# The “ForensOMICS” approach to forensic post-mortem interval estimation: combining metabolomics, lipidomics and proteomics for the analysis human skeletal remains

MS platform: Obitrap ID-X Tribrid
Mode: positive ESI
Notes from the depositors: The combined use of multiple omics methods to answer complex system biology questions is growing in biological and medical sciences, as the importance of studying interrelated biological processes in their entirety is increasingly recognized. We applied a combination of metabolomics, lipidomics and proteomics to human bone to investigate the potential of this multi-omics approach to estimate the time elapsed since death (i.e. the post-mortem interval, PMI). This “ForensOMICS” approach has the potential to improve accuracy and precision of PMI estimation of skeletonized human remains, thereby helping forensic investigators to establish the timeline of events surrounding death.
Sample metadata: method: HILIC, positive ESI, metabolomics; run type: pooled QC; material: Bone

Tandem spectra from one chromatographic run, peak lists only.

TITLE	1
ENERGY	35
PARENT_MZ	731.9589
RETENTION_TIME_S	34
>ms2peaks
87.0442 33, 89.0598 100, 133.0862 73, 177.1123 22, 221.1378 18
362.8182 18, 563.8554 16

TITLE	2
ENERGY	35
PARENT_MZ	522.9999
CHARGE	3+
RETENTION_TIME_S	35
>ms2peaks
133.0852 43, 155.0980 8, 160.3836 7, 173.4601 100, 177.1111 22
181.5463 7, 186.0721 7, 193.1247 8, 221.1373 17, 243.1499 8
243.5898 8, 272.8760 7, 317.7006 7, 442.8628 10, 456.8126 9
497.6188 9, 558.6730 9, 606.7999 9

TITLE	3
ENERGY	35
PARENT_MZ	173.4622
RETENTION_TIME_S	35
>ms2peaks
57.6778 83, 58.5586 91, 60.2269 89, 78.4314 92, 81.3167 87
85.6496 82, 97.1548 100, 109.1299 95

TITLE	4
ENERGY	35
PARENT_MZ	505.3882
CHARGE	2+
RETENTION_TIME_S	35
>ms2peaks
133.0852 100, 173.4611 99, 177.1113 44, 221.1373 34, 277.9570 16
305.0307 14, 342.6198 16, 362.2211 39, 380.4203 15, 392.6059 18
503.3023 18, 529.8488 15, 590.8970 14, 684.1017 16, 696.4345 19
817.3680 17, 949.6533 16, 951.9368 16

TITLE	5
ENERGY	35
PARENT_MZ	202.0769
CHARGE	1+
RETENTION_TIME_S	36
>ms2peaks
102.0907 4, 145.8603 3, 170.8969 3, 202.0768 100

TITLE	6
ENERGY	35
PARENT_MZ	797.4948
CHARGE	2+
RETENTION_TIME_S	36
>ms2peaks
133.0853 100, 147.3444 61, 147.3530 70, 147.3626 71, 147.3722 53
173.4573 46, 173.4644 62, 188.5269 36, 198.5352 36, 208.9516 44
241.3040 37, 322.8351 46, 334.7378 41, 440.3873 40, 549.4403 37
560.6363 39, 809.4036 47, 1488.1993 43

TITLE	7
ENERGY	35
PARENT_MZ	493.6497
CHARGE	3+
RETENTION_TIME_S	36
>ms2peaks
133.0852 100, 150.0593 39, 161.0643 40, 173.4558 47, 173.4629 81
173.8445 41, 177.1113 50, 206.7200 47, 207.0199 36, 221.1374 46
227.8567 42, 305.4153 48, 310.3648 52, 339.0903 46, 426.7958 53
692.1822 48, 886.8015 47, 1297.7036 53

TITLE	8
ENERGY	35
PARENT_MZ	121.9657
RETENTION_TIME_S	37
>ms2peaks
94.0645 100, 103.0974 88, 117.8636 87

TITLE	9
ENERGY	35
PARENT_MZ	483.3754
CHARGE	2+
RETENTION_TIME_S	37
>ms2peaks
102.4380 10, 102.8094 7, 103.3039 7, 104.4376 10, 123.3860 11
127.8005 9, 133.0853 46, 140.5461 10, 148.9091 12, 173.4548 31
173.4638 100, 177.1114 17, 178.8749 12, 221.1367 13, 241.1608 14
294.7532 12, 495.9092 14, 584.9684 16

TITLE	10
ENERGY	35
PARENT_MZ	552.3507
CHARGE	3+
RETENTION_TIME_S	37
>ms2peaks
141.1156 10, 141.8729 8, 145.2771 12, 164.4619 9, 173.4620 100
177.1112 37, 181.9978 9, 191.0088 9, 221.1376 21, 244.6115 11
264.0392 11, 269.1962 11, 318.6755 11, 354.1354 12, 429.4159 12
535.4549 47, 694.6183 14

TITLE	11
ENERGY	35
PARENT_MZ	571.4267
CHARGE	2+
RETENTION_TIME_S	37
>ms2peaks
127.2701 8, 133.0851 63, 138.3716 10, 173.4570 100, 173.4666 44
177.1114 32, 177.3895 10, 194.1318 10, 199.1236 16, 221.1374 16
246.5518 12, 262.4928 10, 271.9044 15, 283.1735 12, 424.5233 14
428.7648 13, 563.9134 13, 631.0656 12

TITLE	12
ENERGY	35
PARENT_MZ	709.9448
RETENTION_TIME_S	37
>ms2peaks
87.0355 14, 87.0442 47, 89.0598 100, 89.9844 12, 99.9857 12
100.8968 12, 133.0863 73, 177.1124 19, 221.1395 13, 258.8952 14
476.3262 13, 496.2709 17, 505.9098 13, 664.4567 16

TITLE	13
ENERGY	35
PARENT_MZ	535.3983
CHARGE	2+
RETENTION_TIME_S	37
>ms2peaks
112.3982 7, 125.0688 7, 133.0851 23, 133.8818 7, 150.6124 7
173.4536 17, 173.4630 100, 177.1113 18, 199.6265 10, 218.4196 8
221.5600 9, 279.5871 9, 285.3303 9, 367.1551 9, 471.7972 11
769.3824 9, 905.7831 10, 1036.7727 9

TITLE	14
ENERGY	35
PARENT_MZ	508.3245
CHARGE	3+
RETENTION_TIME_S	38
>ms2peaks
133.0854 47, 142.7178 9, 162.4005 9, 173.4544 19, 173.4635 100
177.1116 24, 197.1194 10, 199.1249 12, 220.8508 9, 226.3811 9
447.5102 11, 489.2473 11, 491.2987 10, 491.4296 51, 1032.5441 11
1178.8505 12, 1187.7278 12, 1229.6549 12

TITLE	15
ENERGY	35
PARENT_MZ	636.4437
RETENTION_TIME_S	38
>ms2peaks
87.0435 99, 89.0593 100, 123.9312 25, 133.0853 80, 153.0166 25
177.1117 48, 178.0383 29, 374.8592 32, 444.6655 27, 615.0778 27
615.1398 30

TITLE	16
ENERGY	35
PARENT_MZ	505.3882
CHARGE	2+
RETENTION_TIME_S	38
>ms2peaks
133.0852 63, 135.8319 12, 173.4624 100, 177.1111 40, 177.1949 12
199.1246 22, 221.1373 29, 233.6854 14, 243.1512 14, 302.6006 12
349.1601 13, 362.2217 31, 362.7227 20, 479.7726 12, 509.3254 16
547.3323 20, 557.1520 12, 591.3531 14

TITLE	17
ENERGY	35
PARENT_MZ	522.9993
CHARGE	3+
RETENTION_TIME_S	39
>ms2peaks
133.0853 88, 148.4288 13, 170.9590 14, 173.4548 34, 173.4641 100
177.1112 23, 188.3627 14, 221.1377 20, 235.0788 14, 238.3612 14
265.6306 16, 328.8787 14, 343.1594 14, 392.4060 16, 506.9877 16
721.6609 15, 849.2157 16, 943.6791 18

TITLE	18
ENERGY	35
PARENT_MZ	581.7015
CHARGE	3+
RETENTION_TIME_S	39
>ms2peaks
156.4802 12, 173.4557 73, 173.4651 100, 177.1114 27, 194.3392 16
221.1375 23, 225.5434 16, 227.3799 19, 254.9985 14, 282.2786 22
303.1178 17, 407.2319 18, 696.2929 21, 960.6243 19, 1135.7864 19

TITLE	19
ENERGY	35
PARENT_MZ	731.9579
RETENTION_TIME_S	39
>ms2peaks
87.0442 30, 89.0599 100, 133.0862 53, 202.8032 15, 221.1394 17
382.8712 19

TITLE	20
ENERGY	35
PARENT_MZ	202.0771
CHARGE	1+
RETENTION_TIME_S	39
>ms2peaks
60.8785 3, 66.8263 3, 68.4545 3, 70.0589 3, 83.8256 3
133.5002 3, 139.9956 3, 173.4549 6, 173.4639 23, 202.0768 100

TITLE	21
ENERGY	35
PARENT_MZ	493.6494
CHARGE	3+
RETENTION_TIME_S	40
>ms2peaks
133.0851 53, 138.0353 15, 140.7188 19, 142.4054 17, 150.1772 15
157.1704 16, 173.4541 49, 173.4648 100, 177.1114 35, 193.1436 15
256.0860 17, 285.3121 18, 296.9604 17, 342.9377 16, 490.5114 20
1057.1224 23

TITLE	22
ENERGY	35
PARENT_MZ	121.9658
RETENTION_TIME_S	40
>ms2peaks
55.4175 95, 57.3580 91, 58.7785 84, 59.6550 83, 80.0492 100
81.1364 99

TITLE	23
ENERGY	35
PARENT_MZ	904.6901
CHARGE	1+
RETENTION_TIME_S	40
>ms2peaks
110.8485 47, 121.0461 51, 133.0850 62, 134.9487 50, 158.9080 60
163.0897 64, 294.9377 70, 334.1694 96, 466.1194 82, 486.1187 73
777.6700 82, 836.8515 74, 888.6557 100

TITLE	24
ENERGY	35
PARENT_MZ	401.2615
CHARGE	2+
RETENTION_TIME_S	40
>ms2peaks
89.0592 85, 93.9555 33, 123.6173 37, 125.2462 38, 133.0851 96
147.3423 46, 147.3513 92, 147.3607 100, 147.3704 74, 147.3799 43
147.3886 60, 173.4592 84, 199.3218 55, 304.7373 61, 343.7878 62
558.6019 55, 637.5285 59, 723.6293 51

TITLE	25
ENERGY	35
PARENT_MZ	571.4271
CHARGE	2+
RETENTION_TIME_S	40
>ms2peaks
115.7821 7, 120.8803 7, 127.6601 7, 131.5734 9, 133.0852 100
133.6778 9, 145.0474 9, 146.7837 8, 155.8727 10, 173.4557 38
173.4653 44, 177.1114 40, 191.9790 11, 221.1380 11, 232.5031 12
241.9850 12, 256.8819 11, 763.9489 12

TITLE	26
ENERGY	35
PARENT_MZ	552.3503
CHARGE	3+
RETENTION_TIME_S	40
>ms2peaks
136.6066 6, 139.9138 6, 161.0655 7, 171.0700 7, 173.4632 100
177.1116 19, 186.2806 8, 220.4601 7, 221.1374 28, 302.0152 7
324.4880 9, 372.9700 9, 399.3572 8, 485.3852 8, 535.4553 38
535.6353 9

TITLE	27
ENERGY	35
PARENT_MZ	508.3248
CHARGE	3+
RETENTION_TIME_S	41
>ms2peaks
133.0852 100, 137.4357 14, 142.9165 14, 161.3020 15, 173.4560 17
173.4633 28, 177.1113 39, 185.5116 16, 199.1243 26, 220.3601 17
221.1369 27, 241.2662 15, 243.0214 16, 243.1495 19, 254.4809 16
295.3716 17, 314.1612 17, 491.4297 60

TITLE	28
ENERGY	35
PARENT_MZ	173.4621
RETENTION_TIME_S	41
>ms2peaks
51.9636 100, 93.9755 100, 134.9496 85

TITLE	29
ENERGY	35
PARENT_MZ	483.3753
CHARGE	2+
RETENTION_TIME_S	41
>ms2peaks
133.0851 35, 167.3378 9, 173.4603 100, 177.1113 23, 200.5108 9
221.0521 9, 221.1371 13, 229.1359 9, 250.9291 10, 283.1743 21
284.1768 9, 340.2086 20, 376.0421 10, 378.3377 8, 454.9231 9
538.0220 10, 673.8361 10, 870.8447 10

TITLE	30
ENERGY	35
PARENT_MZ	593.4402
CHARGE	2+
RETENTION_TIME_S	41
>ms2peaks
117.0905 22, 125.5700 24, 132.7604 28, 133.0852 100, 147.3291 33
147.3386 28, 147.3577 67, 147.3667 43, 147.3782 28, 147.5460 30
173.4545 29, 173.4622 82, 177.1107 32, 179.1284 28, 188.7544 28
265.6871 30, 648.7660 38, 987.6835 41

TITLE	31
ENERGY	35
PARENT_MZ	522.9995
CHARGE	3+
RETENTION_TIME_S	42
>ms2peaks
133.0851 60, 173.4571 100, 173.4665 49, 177.1116 25, 181.3431 16
221.1370 26, 234.9854 19, 252.5438 19, 266.7967 18, 282.1496 20
388.3162 19, 929.7242 22, 1221.0817 25

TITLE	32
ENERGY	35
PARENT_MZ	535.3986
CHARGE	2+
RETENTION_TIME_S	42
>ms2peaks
133.0853 100, 147.3483 45, 147.3584 59, 147.3689 38, 147.3768 36
147.3868 31, 173.4555 37, 173.4632 63, 177.1111 51, 233.7117 33
246.5332 32, 309.1303 35, 416.4397 31, 471.7939 45, 489.8036 46
539.1154 37, 857.1715 33, 1002.6832 35

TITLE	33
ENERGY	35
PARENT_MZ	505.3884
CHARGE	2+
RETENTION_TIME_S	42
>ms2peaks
133.0853 58, 137.4598 7, 139.4671 7, 173.4578 100, 173.4673 30
177.1113 33, 208.7015 9, 221.1371 29, 240.5579 10, 331.0191 9
362.2220 23, 362.7211 12, 382.9301 9, 383.0387 10, 411.7043 10
459.2793 12, 796.7968 11, 800.7846 9

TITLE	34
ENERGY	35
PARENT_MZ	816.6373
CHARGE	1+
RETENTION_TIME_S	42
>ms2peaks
89.0593 100, 109.8697 36, 110.0398 37, 115.1017 41, 133.0850 54
141.9970 49, 171.9936 48, 194.0927 50, 196.1444 61, 324.8643 79
342.2693 72, 465.1155 67, 559.7139 71

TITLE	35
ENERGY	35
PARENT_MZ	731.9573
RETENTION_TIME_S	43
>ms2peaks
87.0442 24, 89.0599 100, 133.0863 59, 174.1984 15, 436.1521 13
517.5170 15

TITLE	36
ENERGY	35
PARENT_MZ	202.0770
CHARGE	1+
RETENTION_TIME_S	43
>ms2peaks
60.9148 3, 76.0412 3, 132.1428 3, 202.0769 100

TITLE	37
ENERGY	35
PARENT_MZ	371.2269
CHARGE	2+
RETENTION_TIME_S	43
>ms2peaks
133.0852 77, 147.0931 56, 147.3414 76, 147.3515 98, 147.3612 96
147.3711 73, 173.4571 60, 173.4638 85, 249.0147 61, 256.6965 57
268.2615 100, 270.4598 59, 355.0674 68, 500.5929 69, 517.2769 61
523.7794 67, 735.6067 66, 740.0410 64

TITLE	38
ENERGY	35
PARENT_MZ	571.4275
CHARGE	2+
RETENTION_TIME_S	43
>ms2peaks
133.0852 56, 144.5400 7, 146.2361 10, 156.6141 8, 170.7201 9
173.4585 100, 173.4679 17, 177.1114 34, 185.0714 8, 199.0551 9
204.4879 8, 209.7976 8, 221.1369 13, 279.9530 8, 312.6640 9
563.4139 13, 607.3156 9, 806.6553 10

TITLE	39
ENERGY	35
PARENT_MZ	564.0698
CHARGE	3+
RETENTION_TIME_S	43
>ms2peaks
153.8324 9, 173.4566 32, 173.4661 29, 177.1113 29, 189.6532 9
238.2551 9, 334.3634 9, 547.3309 100, 642.0457 10, 771.1288 11
1323.3190 15

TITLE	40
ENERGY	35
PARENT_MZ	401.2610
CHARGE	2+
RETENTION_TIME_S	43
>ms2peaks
89.0593 81, 133.0853 65, 147.1274 43, 147.3423 61, 147.3519 65
147.3598 84, 147.3694 49, 147.3767 46, 147.3863 53, 148.0354 41
173.4590 100, 187.7796 44, 189.9167 42, 197.7361 46, 213.4759 51
452.4672 48, 487.0334 51, 578.7169 50

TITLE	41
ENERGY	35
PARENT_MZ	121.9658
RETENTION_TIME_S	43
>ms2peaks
93.0568 67, 94.0645 100

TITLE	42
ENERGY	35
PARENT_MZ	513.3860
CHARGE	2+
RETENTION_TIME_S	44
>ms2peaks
111.3151 5, 118.7568 6, 133.0853 16, 147.2213 7, 159.8308 8
163.6575 7, 173.4542 13, 173.4618 100, 173.4680 16, 177.1114 12
193.4238 7, 250.7729 9, 321.6220 9, 490.6083 8, 548.1181 9
562.1194 9, 858.9241 10

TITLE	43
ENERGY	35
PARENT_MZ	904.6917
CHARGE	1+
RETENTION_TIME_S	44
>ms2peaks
97.8620 35, 108.9873 45, 109.8661 48, 119.0806 63, 120.9445 61
130.8244 52, 131.8801 58, 133.0854 100, 180.8839 65, 185.9086 69
198.9283 66, 290.1439 73, 368.3767 73, 459.3727 84

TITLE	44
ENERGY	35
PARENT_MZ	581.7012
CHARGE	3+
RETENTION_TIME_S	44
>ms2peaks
168.8223 13, 173.4568 100, 173.4678 46, 173.4772 16, 177.1112 31
221.1375 31, 226.7012 15, 235.3190 15, 282.2776 52, 299.3045 20
345.9259 15, 400.9544 17, 498.1440 16, 537.5333 74, 684.2375 17
740.4653 24, 991.7883 18, 1242.8682 20

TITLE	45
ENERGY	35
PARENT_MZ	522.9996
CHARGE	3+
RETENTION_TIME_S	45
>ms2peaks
133.0853 35, 137.6395 9, 141.0077 8, 160.3154 9, 173.4613 100
177.1112 23, 180.5654 9, 182.9407 12, 200.4547 10, 221.1369 21
243.1517 9, 272.6106 10, 334.9009 14, 375.9974 12, 399.3408 12
400.0618 11, 432.0303 11, 483.1137 11

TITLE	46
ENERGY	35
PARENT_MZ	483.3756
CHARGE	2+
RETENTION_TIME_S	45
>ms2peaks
111.5412 7, 115.9475 9, 133.0852 43, 139.7494 10, 143.2421 9
152.7639 10, 171.7669 12, 173.4593 100, 177.1113 20, 178.5159 10
180.8080 11, 197.7355 11, 223.3866 11, 283.1734 16, 341.7372 13
346.4607 14, 448.3681 11, 869.4008 13

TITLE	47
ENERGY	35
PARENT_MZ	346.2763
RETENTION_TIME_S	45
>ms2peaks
61.9990 30, 75.0256 74, 78.8953 26, 90.8833 27, 93.0362 100
117.0725 54, 161.1725 32, 259.7689 27, 286.2171 44, 304.2292 95
317.2120 30

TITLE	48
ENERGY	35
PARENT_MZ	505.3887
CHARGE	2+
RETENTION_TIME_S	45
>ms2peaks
102.0669 12, 133.0852 80, 173.4582 100, 173.4673 19, 177.1113 35
178.2085 12, 221.1375 15, 225.2312 11, 226.3933 11, 240.7850 12
327.5756 12, 362.2219 27, 459.2802 15, 520.3676 12, 547.3317 17
708.1360 12, 841.3508 13, 968.2437 13

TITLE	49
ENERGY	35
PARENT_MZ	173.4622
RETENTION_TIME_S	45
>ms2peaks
70.9304 91, 74.8968 85, 75.9373 84, 89.8605 86, 159.9803 100

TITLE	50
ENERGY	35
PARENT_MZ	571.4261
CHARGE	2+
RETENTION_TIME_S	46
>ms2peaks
117.0904 36, 126.7232 18, 133.0851 92, 135.1561 22, 144.4576 26
149.1771 23, 155.3143 26, 168.0534 22, 173.4612 100, 177.1113 65
189.0002 25, 216.8844 25, 450.3555 31, 563.4111 33, 754.2817 30
782.0588 34, 974.6328 34, 988.1425 33

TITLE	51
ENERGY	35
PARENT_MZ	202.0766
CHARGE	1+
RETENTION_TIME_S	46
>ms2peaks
63.0128 3, 83.0147 3, 148.9176 4, 202.0769 100

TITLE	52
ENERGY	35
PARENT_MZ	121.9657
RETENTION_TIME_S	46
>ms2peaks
53.0363 70, 80.0488 100, 81.0952 70, 85.0348 78, 91.0222 76
94.0646 75

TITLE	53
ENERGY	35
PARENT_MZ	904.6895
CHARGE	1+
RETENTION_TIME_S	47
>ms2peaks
98.8587 50, 133.0852 98, 135.1531 84, 143.1010 78, 163.8648 93
180.8719 80, 204.1356 100, 341.9695 100, 472.3504 93, 663.3237 91

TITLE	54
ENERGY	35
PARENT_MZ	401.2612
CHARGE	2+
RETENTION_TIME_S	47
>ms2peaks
89.0592 17, 95.4624 6, 98.1840 6, 102.5362 5, 103.4219 5
105.0531 6, 115.3747 6, 133.0853 21, 139.9307 7, 161.6723 9
165.0352 8, 173.4538 20, 173.4632 100, 178.0790 8, 200.3453 9
221.1376 10, 559.4598 12, 742.7935 13

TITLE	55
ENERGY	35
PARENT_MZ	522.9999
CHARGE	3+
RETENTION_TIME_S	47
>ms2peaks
133.0853 27, 133.4490 8, 173.4608 100, 177.1114 27, 216.7416 10
221.1373 18, 348.6376 12, 350.8622 11, 384.2057 13, 411.4808 12
727.6483 10, 1121.9200 14, 1252.4370 14

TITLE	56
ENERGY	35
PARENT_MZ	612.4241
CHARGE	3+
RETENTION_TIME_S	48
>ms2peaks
147.3367 34, 147.3450 38, 147.3535 68, 147.3622 62, 147.3715 36
147.3796 37, 150.1079 36, 173.4627 66, 177.1115 47, 221.1380 34
227.7163 36, 366.3326 37, 380.0948 43, 461.4089 50, 595.4757 100
648.5881 40, 1131.1772 40, 1724.0234 44

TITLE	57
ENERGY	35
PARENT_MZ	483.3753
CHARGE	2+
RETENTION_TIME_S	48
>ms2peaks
110.6480 8, 122.2965 10, 133.0852 50, 138.4968 10, 167.8534 10
168.6220 9, 171.4743 9, 173.4618 100, 177.1114 17, 267.9460 14
273.6374 15, 503.3040 14, 536.7960 12, 562.3455 12, 674.0188 13
728.5887 13, 949.2866 15, 953.7019 16

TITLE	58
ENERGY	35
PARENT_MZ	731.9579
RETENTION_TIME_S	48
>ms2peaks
87.0440 33, 89.0598 100, 125.8271 18, 133.0863 61, 177.1121 24
423.1166 17, 622.6288 21, 685.4766 20

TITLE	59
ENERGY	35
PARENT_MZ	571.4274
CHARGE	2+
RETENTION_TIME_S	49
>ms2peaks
133.0852 100, 134.0885 24, 173.4576 48, 177.1112 60, 199.1234 22
221.1375 28, 239.0061 19, 249.8835 18, 306.3669 18, 440.9402 20
456.6108 19, 465.5737 22, 563.4151 33, 634.9662 23, 645.6183 20
775.0705 24, 822.7966 21, 919.9262 20

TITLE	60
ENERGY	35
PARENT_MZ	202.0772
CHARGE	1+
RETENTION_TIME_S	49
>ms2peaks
77.9950 3, 127.9363 3, 143.0908 3, 176.9618 3, 202.0769 100
